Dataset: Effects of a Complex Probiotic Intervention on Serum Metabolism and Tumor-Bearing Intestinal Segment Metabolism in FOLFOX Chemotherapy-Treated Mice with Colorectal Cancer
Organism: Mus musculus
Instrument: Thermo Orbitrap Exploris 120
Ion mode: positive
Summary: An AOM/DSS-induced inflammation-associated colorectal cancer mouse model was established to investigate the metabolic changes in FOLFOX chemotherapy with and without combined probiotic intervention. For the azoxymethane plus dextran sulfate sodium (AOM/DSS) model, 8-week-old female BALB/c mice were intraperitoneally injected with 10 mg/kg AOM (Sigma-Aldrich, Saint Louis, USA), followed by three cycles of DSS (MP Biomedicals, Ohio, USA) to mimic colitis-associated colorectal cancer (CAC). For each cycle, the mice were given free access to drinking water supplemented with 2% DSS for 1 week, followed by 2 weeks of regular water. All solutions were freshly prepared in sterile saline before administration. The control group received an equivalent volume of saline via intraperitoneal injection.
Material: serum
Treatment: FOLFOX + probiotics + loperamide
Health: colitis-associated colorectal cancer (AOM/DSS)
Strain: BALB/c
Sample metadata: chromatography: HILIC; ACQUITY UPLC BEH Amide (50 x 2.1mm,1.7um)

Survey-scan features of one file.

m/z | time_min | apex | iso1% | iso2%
476.309 | 2.09 | 2.2e5 | - | -
188.023 | 2.09 | 1.6e5 | - | -
376.142 | 2.09 | 1.1e5 | - | -
146.081 | 2.09 | 1.1e5 | - | -
583.255 | 2.10 | 7.9e5 | 36 | -
100.039 | 2.10 | 6.2e5 | - | -
538.350 | 2.10 | 5.7e5 | 30 | -
297.144 | 2.10 | 5.6e5 | - | -
552.403 | 2.10 | 4.8e5 | 30 | -
379.212 | 2.10 | 4.1e5 | - | -
178.053 | 2.10 | 3.8e5 | - | -
279.159 | 2.10 | 3.8e5 | - | -
84.044 | 2.10 | 3.0e5 | - | -
716.436 | 2.10 | 2.9e5 | 70 | -
694.924 | 2.10 | 2.5e5 | - | -
171.092 | 2.10 | 2.2e5 | - | -
99.055 | 2.10 | 2.2e5 | - | -
804.611 | 2.10 | 2.1e5 | 54 | -
162.066 | 2.10 | 1.9e5 | - | -
228.196 | 2.10 | 1.7e5 | - | -
230.248 | 2.10 | 1.5e5 | - | -
189.113 | 2.10 | 1.4e5 | - | -
141.066 | 2.10 | 9.7e4 | - | -
695.426 | 2.10 | 8.7e4 | - | -
186.066 | 2.10 | 7.2e4 | - | -
166.061 | 2.10 | 7.0e4 | - | -
582.317 | 2.11 | 1.2e6 | 33 | -
534.319 | 2.11 | 9.7e5 | - | -
598.290 | 2.11 | 6.7e5 | 34 | -
286.201 | 2.11 | 6.2e5 | 17 | -
441.380 | 2.11 | 5.6e5 | - | -
319.126 | 2.11 | 5.4e5 | - | -
274.274 | 2.11 | 4.6e5 | - | -
332.218 | 2.11 | 2.7e5 | - | -
279.084 | 2.11 | 2.2e5 | - | -
295.057 | 2.11 | 2.0e5 | - | -
159.076 | 2.11 | 1.7e5 | - | -
356.243 | 2.11 | 1.2e5 | - | -
149.071 | 2.11 | 1.2e5 | - | -
88.051 | 2.11 | 7.8e4 | - | -
338.342 | 2.11 | 7.7e4 | - | -
147.055 | 2.11 | 7.5e4 | - | -
150.977 | 2.11 | 7.5e4 | - | -
168.065 | 2.11 | 6.7e4 | - | -
108.056 | 2.12 | 2.5e6 | - | -
562.350 | 2.12 | 1.8e6 | 32 | 6
439.364 | 2.12 | 8.8e5 | - | -
279.134 | 2.12 | 7.7e5 | - | -
335.100 | 2.12 | 3.4e5 | - | -
135.092 | 2.12 | 2.2e5 | - | -
121.065 | 2.12 | 2.2e5 | - | -
101.071 | 2.12 | 2.2e5 | - | -
132.077 | 2.12 | 1.3e5 | - | -
206.117 | 2.12 | 1.3e5 | - | -
180.065 | 2.12 | 1.3e5 | - | -
115.050 | 2.12 | 1.1e5 | - | -
155.118 | 2.12 | 9.9e4 | - | -
189.066 | 2.12 | 7.0e4 | - | -
109.040 | 2.12 | 5.9e4 | - | -
170.071 | 2.12 | 5.9e4 | - | -
524.277 | 2.14 | 1.7e6 | 29 | -
118.032 | 2.14 | 8.6e5 | - | -
512.371 | 2.14 | 7.4e5 | - | -
258.108 | 2.14 | 5.5e5 | - | -
542.288 | 2.14 | 4.6e5 | 37 | -
126.066 | 2.14 | 4.0e5 | - | -
536.371 | 2.14 | 2.3e5 | - | -
130.065 | 2.14 | 2.3e5 | - | -
296.064 | 2.14 | 1.7e5 | - | -
273.181 | 2.14 | 1.4e5 | - | -
276.090 | 2.14 | 1.4e5 | - | -
280.090 | 2.14 | 1.3e5 | - | -
202.107 | 2.14 | 1.1e5 | - | -
95.060 | 2.14 | 8.6e4 | - | -
125.071 | 2.15 | 1.8e6 | 8 | -
122.071 | 2.15 | 8.2e5 | - | -
578.322 | 2.15 | 5.4e5 | - | -
510.320 | 2.15 | 3.9e5 | - | -
738.448 | 2.15 | 2.5e5 | 75 | -
550.313 | 2.15 | 1.6e5 | - | -
186.112 | 2.15 | 1.6e5 | - | -
138.077 | 2.15 | 9.7e4 | - | -
238.105 | 2.15 | 8.6e4 | - | -
127.087 | 2.15 | 8.4e4 | - | -
275.277 | 2.15 | 8.2e4 | - | -
402.098 | 2.15 | 7.2e4 | - | -
328.321 | 2.15 | 6.3e4 | - | -
150.055 | 2.15 | 6.3e4 | - | -
413.349 | 2.16 | 1.6e6 | - | -
500.277 | 2.16 | 1.4e6 | 25 | -
198.062 | 2.16 | 4.8e5 | - | -
97.076 | 2.16 | 3.5e5 | - | -
158.129 | 2.16 | 3.1e5 | - | -
382.259 | 2.16 | 2.7e5 | - | -
172.083 | 2.16 | 2.6e5 | - | -
760.462 | 2.16 | 1.7e5 | 89 | -
202.180 | 2.16 | 7.5e4 | - | -
536.335 | 2.17 | 2.1e6 | 30 | -
160.133 | 2.17 | 7.7e5 | - | -
273.048 | 2.17 | 4.7e5 | - | -
274.201 | 2.17 | 2.9e5 | - | -
508.340 | 2.17 | 2.7e5 | - | -
257.074 | 2.17 | 2.5e5 | - | -
526.350 | 2.17 | 2.5e5 | - | -
216.113 | 2.17 | 1.4e5 | - | -
574.290 | 2.17 | 1.2e5 | - | -
199.087 | 2.17 | 1.1e5 | - | -
601.333 | 2.17 | 1.0e5 | - | -
166.038 | 2.17 | 7.4e4 | - | -
360.274 | 2.18 | 3.3e6 | 22 | -
333.171 | 2.18 | 2.9e5 | - | -
316.144 | 2.18 | 2.7e5 | - | -
150.064 | 2.18 | 2.3e5 | - | -
284.186 | 2.18 | 9.0e4 | - | -
486.379 | 2.18 | 7.5e4 | - | -
358.259 | 2.19 | 2.0e6 | 20 | -
426.321 | 2.19 | 1.6e6 | 27 | -
609.364 | 2.19 | 4.0e5 | - | -
355.263 | 2.19 | 3.3e5 | - | -
373.274 | 2.19 | 3.1e5 | - | -
550.291 | 2.19 | 2.0e5 | - | -
203.022 | 2.19 | 1.3e5 | - | -
259.115 | 2.19 | 9.5e4 | - | -
804.990 | 2.19 | 8.7e4 | - | -
534.318 | 2.20 | 1.3e6 | 29 | -
538.350 | 2.20 | 8.0e5 | 26 | -
99.092 | 2.20 | 2.7e5 | - | -
782.475 | 2.20 | 1.5e5 | 99 | -
372.274 | 2.20 | 1.0e5 | - | -
642.153 | 2.20 | 5.9e4 | - | -
498.319 | 2.22 | 7.0e5 | 24 | -
143.082 | 2.22 | 3.8e5 | - | -
376.142 | 2.22 | 2.6e5 | 25 | -
139.048 | 2.22 | 2.0e5 | - | -
179.118 | 2.22 | 1.1e5 | - | -
113.107 | 2.22 | 6.5e4 | - | -
146.027 | 2.23 | 1.2e6 | - | -
576.330 | 2.23 | 3.8e5 | 28 | -
185.071 | 2.23 | 3.6e5 | - | -
202.097 | 2.23 | 3.1e5 | - | -
112.059 | 2.23 | 3.1e5 | - | -
356.243 | 2.23 | 1.5e5 | - | -
458.348 | 2.23 | 1.3e5 | - | -
113.046 | 2.23 | 1.1e5 | - | -
199.108 | 2.23 | 1.1e5 | - | -
204.077 | 2.23 | 7.8e4 | - | -
106.032 | 2.23 | 7.8e4 | - | -
198.112 | 2.23 | 6.6e4 | - | -
74.096 | 2.24 | 2.8e6 | - | -
70.029 | 2.24 | 4.6e5 | - | -
554.418 | 2.24 | 4.6e5 | - | -
205.097 | 2.24 | 4.1e5 | - | -
180.102 | 2.24 | 4.1e5 | - | -
129.102 | 2.24 | 1.9e5 | - | -
578.346 | 2.24 | 1.2e5 | - | -
804.487 | 2.24 | 1.2e5 | - | -
624.315 | 2.24 | 9.8e4 | - | -
255.080 | 2.24 | 9.6e4 | - | -
101.107 | 2.24 | 8.2e4 | - | -
512.985 | 2.24 | 7.7e4 | - | -
174.079 | 2.24 | 7.2e4 | - | -
88.112 | 2.24 | 6.3e4 | - | -
330.227 | 2.25 | 1.1e6 | 17 | -
128.082 | 2.25 | 4.3e5 | - | -
318.210 | 2.25 | 1.5e5 | - | -
97.040 | 2.26 | 5.7e5 | - | -
81.045 | 2.26 | 3.8e5 | - | -
131.082 | 2.26 | 3.0e5 | - | -
538.387 | 2.26 | 2.8e5 | - | -
525.134 | 2.26 | 1.8e5 | - | -
140.082 | 2.26 | 1.5e5 | - | -
557.012 | 2.26 | 1.5e5 | 95 | -
272.186 | 2.26 | 1.3e5 | - | -
542.339 | 2.26 | 1.3e5 | 96 | -
571.687 | 2.26 | 1.2e5 | 94 | -
114.128 | 2.26 | 1.2e5 | - | -
527.661 | 2.26 | 1.1e5 | 72 | -
367.026 | 2.26 | 1.1e5 | - | -
324.033 | 2.26 | 7.6e4 | - | -
361.117 | 2.26 | 7.0e4 | - | -
276.196 | 2.26 | 6.7e4 | - | -
266.075 | 2.28 | 3.3e6 | 9 | -
220.136 | 2.28 | 1.8e6 | 11 | -
130.097 | 2.28 | 1.3e6 | 6 | -
194.037 | 2.28 | 8.6e5 | - | -
509.160 | 2.28 | 8.1e5 | 22 | -
144.066 | 2.28 | 5.5e5 | - | -
203.110 | 2.28 | 5.2e5 | - | -
102.066 | 2.28 | 4.2e5 | - | -
211.063 | 2.28 | 3.5e5 | - | -
169.061 | 2.28 | 3.4e5 | - | -
267.059 | 2.28 | 3.1e5 | - | -
316.194 | 2.28 | 3.0e5 | - | -
552.330 | 2.28 | 2.9e5 | 33 | -
172.097 | 2.28 | 2.1e5 | - | -
357.152 | 2.28 | 1.5e5 | - | -
206.117 | 2.28 | 1.2e5 | - | -
283.033 | 2.28 | 1.2e5 | - | -
245.077 | 2.28 | 9.5e4 | - | -
170.129 | 2.28 | 8.9e4 | - | -
305.014 | 2.28 | 8.9e4 | - | -
343.045 | 2.28 | 8.5e4 | - | -
602.346 | 2.28 | 8.1e4 | - | -
826.501 | 2.28 | 8.1e4 | 80 | -
351.052 | 2.28 | 7.6e4 | - | -
302.146 | 2.28 | 6.1e4 | - | -
402.285 | 2.29 | 1.1e6 | 25 | -
474.225 | 2.29 | 7.8e5 | 23 | -
400.269 | 2.29 | 4.5e5 | - | -
152.071 | 2.29 | 2.7e5 | - | -
586.362 | 2.29 | 7.1e4 | 114 | -
128.107 | 2.29 | 6.6e4 | - | -
150.077 | 2.30 | 1.2e5 | - | -
175.063 | 2.31 | 3.6e5 | - | -
328.212 | 2.31 | 2.0e5 | - | -
776.581 | 2.31 | 1.0e5 | - | -
176.038 | 2.31 | 6.1e4 | - | -
359.229 | 2.32 | 5.5e5 | - | -
285.131 | 2.32 | 2.5e5 | - | -
294.170 | 2.32 | 1.3e5 | - | -
236.165 | 2.32 | 1.2e5 | - | -
478.197 | 2.32 | 1.2e5 | - | -
301.105 | 2.32 | 7.5e4 | - | -
258.108 | 2.34 | 5.0e5 | - | -
87.092 | 2.34 | 2.6e5 | - | -
845.674 | 2.34 | 1.9e5 | 54 | -
398.254 | 2.34 | 1.7e5 | - | -
608.320 | 2.34 | 1.1e5 | - | -
119.064 | 2.34 | 7.7e4 | - | -
177.102 | 2.35 | 2.2e6 | - | -
129.102 | 2.35 | 4.8e5 | - | -
108.048 | 2.35 | 1.6e5 | - | -
292.949 | 2.35 | 1.2e5 | - | -
250.038 | 2.35 | 1.1e5 | - | -
276.975 | 2.35 | 1.0e5 | - | -
120.056 | 2.35 | 8.2e4 | - | -
216.077 | 2.35 | 6.9e4 | - | -
111.051 | 2.35 | 6.2e4 | - | -
254.993 | 2.35 | 6.2e4 | - | -
445.184 | 2.35 | 6.1e4 | - | -
398.192 | 2.36 | 2.4e5 | - | -
412.216 | 2.36 | 6.5e4 | - | -
130.098 | 2.37 | 1.6e6 | 6 | -
402.285 | 2.37 | 7.9e5 | 21 | -
258.170 | 2.37 | 4.5e5 | 13 | -
146.118 | 2.37 | 3.4e5 | - | -
448.210 | 2.37 | 3.3e5 | - | -
112.087 | 2.37 | 3.3e5 | - | -
176.082 | 2.37 | 3.2e5 | - | -
316.212 | 2.37 | 2.7e5 | 19 | -
365.134 | 2.37 | 1.4e5 | - | -
688.346 | 2.37 | 1.2e5 | - | -
139.098 | 2.37 | 1.1e5 | - | -
156.102 | 2.37 | 8.8e4 | - | -
196.094 | 2.37 | 8.4e4 | - | -
232.118 | 2.37 | 6.9e4 | - | -
412.267 | 2.37 | 6.6e4 | - | -
174.112 | 2.37 | 5.9e4 | - | -
260.053 | 2.39 | 7.0e5 | 10 | 8
263.139 | 2.39 | 2.6e5 | - | -
664.346 | 2.39 | 1.0e5 | - | -
414.231 | 2.39 | 7.5e4 | - | -
280.154 | 2.40 | 1.5e6 | 14 | -
332.243 | 2.40 | 2.5e5 | - | -
270.113 | 2.40 | 8.8e4 | - | -
111.060 | 2.40 | 6.5e4 | - | -
244.079 | 2.41 | 1.4e6 | 11 | -
204.086 | 2.41 | 3.1e5 | - | -
188.092 | 2.41 | 1.9e5 | - | -
210.073 | 2.41 | 1.7e5 | - | -
248.103 | 2.41 | 1.6e5 | - | -
789.613 | 2.41 | 1.5e5 | - | -
176.147 | 2.41 | 1.5e5 | - | -
245.099 | 2.41 | 1.5e5 | - | -
222.097 | 2.41 | 1.0e5 | - | -
279.039 | 2.41 | 9.3e4 | - | -
154.061 | 2.41 | 9.0e4 | - | -
186.076 | 2.41 | 8.9e4 | - | -
500.179 | 2.41 | 6.8e4 | - | -
175.087 | 2.42 | 2.4e6 | 11 | -
192.113 | 2.42 | 2.1e6 | 11 | -
172.063 | 2.42 | 1.2e6 | - | -
191.095 | 2.42 | 3.7e5 | - | -
155.060 | 2.42 | 2.6e5 | - | -
263.175 | 2.42 | 1.7e5 | - | -
174.068 | 2.42 | 1.5e5 | - | -
146.060 | 2.42 | 1.2e5 | - | -
156.068 | 2.42 | 1.0e5 | - | -
171.055 | 2.42 | 7.4e4 | - | -
139.915 | 2.42 | 7.4e4 | - | -
282.013 | 2.42 | 7.3e4 | - | -
223.118 | 2.42 | 6.4e4 | - | -
374.254 | 2.43 | 1.3e6 | 19 | -
388.215 | 2.43 | 4.0e5 | 22 | -
326.146 | 2.43 | 3.0e5 | - | -
345.135 | 2.43 | 2.1e5 | - | -
259.069 | 2.43 | 1.9e5 | - | -
224.113 | 2.43 | 1.4e5 | - | -
100.112 | 2.43 | 1.3e5 | - | -
262.068 | 2.43 | 1.2e5 | - | -
364.129 | 2.43 | 9.7e4 | - | -
495.296 | 2.43 | 9.5e4 | - | -
275.106 | 2.43 | 6.7e4 | - | -
108.056 | 2.45 | 2.7e6 | - | -
83.060 | 2.45 | 8.1e5 | 5 | -
319.165 | 2.45 | 6.9e5 | - | -
184.073 | 2.45 | 3.6e5 | - | -
263.102 | 2.45 | 2.2e5 | - | -
385.273 | 2.45 | 2.2e5 | - | -
238.093 | 2.45 | 1.8e5 | - | -
151.087 | 2.45 | 1.7e5 | - | -
158.154 | 2.45 | 1.5e5 | - | -
288.253 | 2.45 | 1.5e5 | - | -
160.097 | 2.45 | 1.2e5 | - | -
276.049 | 2.45 | 1.1e5 | - | -
141.139 | 2.45 | 1.0e5 | - | -
144.113 | 2.45 | 1.0e5 | - | -
155.129 | 2.45 | 9.7e4 | - | -
187.097 | 2.45 | 9.1e4 | - | -
364.854 | 2.45 | 8.3e4 | - | -
583.255 | 2.45 | 8.0e4 | - | -
260.075 | 2.45 | 7.7e4 | - | -
73.076 | 2.45 | 5.9e4 | - | -
603.293 | 2.46 | 2.3e6 | 29 | -
638.330 | 2.46 | 1.9e6 | - | -
643.286 | 2.46 | 1.2e6 | - | -
347.150 | 2.46 | 9.3e5 | 21 | -
386.199 | 2.46 | 6.6e5 | 21 | -
659.259 | 2.46 | 6.6e5 | - | -
640.339 | 2.46 | 1.8e5 | - | -
408.181 | 2.46 | 1.4e5 | - | -
185.092 | 2.46 | 8.8e4 | - | -
506.215 | 2.46 | 7.6e4 | - | -
204.123 | 2.47 | 6.2e5 | - | -
90.091 | 2.47 | 4.1e5 | - | -
341.305 | 2.47 | 3.9e5 | - | -
266.139 | 2.47 | 2.5e5 | - | -
226.105 | 2.47 | 2.4e5 | - | -
87.055 | 2.47 | 2.3e5 | - | -
170.129 | 2.47 | 1.4e5 | - | -
118.123 | 2.47 | 1.3e5 | - | -
162.055 | 2.47 | 7.9e4 | - | -
203.022 | 2.47 | 6.9e4 | - | -
281.090 | 2.47 | 5.8e4 | - | -
110.071 | 2.48 | 5.2e5 | - | -
114.091 | 2.48 | 2.9e5 | - | -
372.238 | 2.48 | 2.3e5 | - | -
187.048 | 2.48 | 1.6e5 | - | -
144.102 | 2.48 | 1.5e5 | - | -
328.212 | 2.48 | 1.2e5 | - | -
152.079 | 2.48 | 1.1e5 | - | -
203.093 | 2.48 | 7.1e4 | - | -
116.107 | 2.48 | 6.3e4 | - | -
337.274 | 2.50 | 7.0e5 | - | -
597.304 | 2.50 | 4.4e5 | - | -
144.982 | 2.50 | 1.8e5 | - | -
120.102 | 2.50 | 1.1e5 | - | -
153.063 | 2.50 | 1.1e5 | - | -
116.986 | 2.50 | 8.0e4 | - | -
627.293 | 2.52 | 1.4e6 | - | -
300.181 | 2.52 | 7.9e5 | - | -
662.330 | 2.52 | 5.6e5 | - | -
89.071 | 2.52 | 2.6e5 | - | -
362.200 | 2.52 | 1.8e5 | - | -
546.283 | 2.52 | 1.3e5 | - | -
280.103 | 2.52 | 9.8e4 | - | -
198.124 | 2.52 | 8.0e4 | - | -
115.087 | 2.52 | 8.0e4 | - | -
659.258 | 2.53 | 2.5e6 | 32 | -
361.274 | 2.53 | 2.4e6 | - | -
237.098 | 2.53 | 1.8e6 | 9 | -
220.108 | 2.53 | 1.8e6 | 11 | -
563.336 | 2.53 | 1.3e6 | - | -
70.065 | 2.53 | 8.2e5 | 6 | -
227.086 | 2.53 | 7.8e5 | - | -
191.086 | 2.53 | 6.5e5 | 15 | -
243.060 | 2.53 | 6.5e5 | - | -
645.301 | 2.53 | 6.4e5 | 31 | -
113.071 | 2.53 | 5.3e5 | - | -
203.081 | 2.53 | 5.1e5 | - | -
665.268 | 2.53 | 4.9e5 | - | -
163.050 | 2.53 | 2.6e5 | - | -
229.155 | 2.53 | 2.5e5 | - | -
335.074 | 2.53 | 2.3e5 | - | -
104.071 | 2.53 | 2.0e5 | - | -
98.071 | 2.53 | 2.0e5 | - | -
216.123 | 2.53 | 1.8e5 | - | -
169.108 | 2.53 | 1.5e5 | - | -
207.077 | 2.53 | 1.3e5 | - | -
315.109 | 2.53 | 1.2e5 | - | -
813.684 | 2.53 | 1.2e5 | - | -
384.184 | 2.53 | 1.2e5 | - | -
142.086 | 2.53 | 1.1e5 | - | -
104.992 | 2.53 | 1.1e5 | - | -
146.980 | 2.53 | 1.0e5 | - | -
271.104 | 2.53 | 1.0e5 | - | -
189.160 | 2.53 | 9.6e4 | - | -
82.053 | 2.53 | 9.3e4 | - | -
148.039 | 2.53 | 8.9e4 | - | -
198.112 | 2.53 | 7.8e4 | - | -
